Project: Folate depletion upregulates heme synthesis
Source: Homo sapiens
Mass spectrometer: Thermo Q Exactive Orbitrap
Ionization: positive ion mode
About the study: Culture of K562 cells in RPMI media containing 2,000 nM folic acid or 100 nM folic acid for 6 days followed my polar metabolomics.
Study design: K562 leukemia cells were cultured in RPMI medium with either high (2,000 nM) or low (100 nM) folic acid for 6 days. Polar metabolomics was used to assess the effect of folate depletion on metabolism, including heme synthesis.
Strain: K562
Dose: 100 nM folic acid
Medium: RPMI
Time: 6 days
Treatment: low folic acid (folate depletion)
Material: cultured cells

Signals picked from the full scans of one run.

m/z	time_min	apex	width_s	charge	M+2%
309.129	10.53	3.0e5	7	-	-
158.165	10.53	2.8e5	54	-	-
298.080	10.53	2.5e5	20	-	-
175.072	10.53	2.5e5	39	-	-
307.077	10.53	2.4e5	17	-	-
97.029	10.53	1.9e5	17	-	-
304.162	10.53	1.1e5	9	-	-
88.076	10.53	1.0e5	50	-	-
201.051	10.57	3.0e5	20	-	-
161.056	10.57	2.9e5	20	-	-
339.264	10.57	2.6e5	39	-	-
221.077	10.57	1.9e5	20	-	-
712.079	10.57	1.6e5	22	-	-
319.161	10.57	1.5e5	11	-	-
664.607	10.57	1.2e5	11	-	-
338.077	10.61	2.8e5	15	-	-
245.077	10.61	2.7e5	22	-	-
268.103	10.61	2.1e5	22	-	-
351.140	10.61	1.5e5	15	-	-
284.197	10.61	1.5e5	39	-	-
253.008	10.61	1.3e5	22	-	-
314.108	10.64	9.2e5	13	1	-
285.072	10.64	7.1e5	13	-	-
243.027	10.64	5.1e5	26	-	-
283.019	10.64	4.8e5	22	-	-
296.098	10.64	3.9e5	13	-	-
275.088	10.64	3.3e5	26	-	-
186.040	10.64	2.8e5	161	-	-
207.061	10.64	2.0e5	15	-	-
145.050	10.64	1.7e5	11	-	-
290.146	10.64	1.5e5	17	-	-
328.064	10.64	1.3e5	17	-	-
306.083	10.64	1.3e5	15	-	-
362.072	10.68	1.1e6	13	1	-
177.051	10.68	1.0e6	13	-	-
390.103	10.68	6.3e5	13	1	-
244.045	10.68	3.7e5	15	-	-
509.093	10.68	3.5e5	24	-	-
288.072	10.68	3.4e5	15	-	-
248.088	10.68	3.1e5	20	-	-
182.045	10.68	2.5e5	39	-	-
706.370	10.68	2.4e5	24	-	-
116.034	10.68	2.1e5	20	-	-
315.034	10.68	1.9e5	22	-	-
176.962	10.68	1.9e5	11	-	-
504.967	10.68	1.8e5	13	-	-
209.060	10.68	1.3e5	11	-	-
203.007	10.68	1.3e5	13	-	-
482.997	10.68	1.2e5	11	-	-
315.082	10.68	1.2e5	15	-	-
321.093	10.68	1.1e5	13	-	-
202.035	10.68	1.1e5	22	-	-
109.029	10.68	1.1e5	15	-	-
335.074	10.72	9.7e5	13	-	-
372.104	10.72	8.3e5	13	1	-
196.082	10.72	5.5e5	15	-	-
618.074	10.72	3.9e5	33	-	-
618.199	10.72	3.1e5	13	-	-
617.824	10.72	3.1e5	28	-	-
706.227	10.72	3.0e5	24	-	-
128.034	10.72	2.7e5	89	-	-
357.056	10.72	2.5e5	13	-	-
712.151	10.72	1.7e5	17	-	-
184.065	10.72	1.6e5	50	-	-
142.948	10.72	1.5e5	13	-	-
452.134	10.72	1.5e5	15	-	-
328.114	10.72	1.3e5	9	-	-
712.294	10.72	1.2e5	9	-	-
307.006	10.72	1.2e5	11	-	-
198.040	10.72	1.1e5	15	-	-
270.061	10.72	1.1e5	13	-	-
131.082	10.72	1.0e5	13	-	-
228.050	10.75	1.2e6	19	1	-
136.061	10.75	6.3e5	22	-	-
617.949	10.75	4.4e5	26	-	-
187.035	10.75	2.8e5	24	-	-
392.094	10.75	2.5e5	17	2	-
210.040	10.75	2.2e5	24	-	-
712.008	10.75	1.9e5	13	-	-
711.937	10.75	1.9e5	11	-	-
257.077	10.75	1.6e5	20	-	-
254.087	10.75	1.4e5	15	-	-
705.797	10.75	1.3e5	9	-	-
172.116	10.75	1.1e5	161	-	-
245.057	10.75	1.1e5	9	-	-
766.700	10.75	1.0e5	13	-	-
367.027	10.79	6.4e5	15	1	-
310.087	10.79	5.7e5	39	-	-
613.159	10.79	2.5e5	17	-	-
291.011	10.79	1.7e5	17	-	-
383.001	10.79	1.5e5	15	-	-
823.596	10.79	1.4e5	15	-	-
109.076	10.79	1.1e5	24	-	-
84.044	10.82	1.6e6	9	-	-
322.070	10.82	1.2e6	13	1	-
116.071	10.82	1.2e6	9	-	-
342.140	10.82	9.8e5	9	-	-
162.076	10.82	9.3e5	9	-	-
102.055	10.82	9.2e5	11	-	-
129.066	10.82	8.5e5	9	-	-
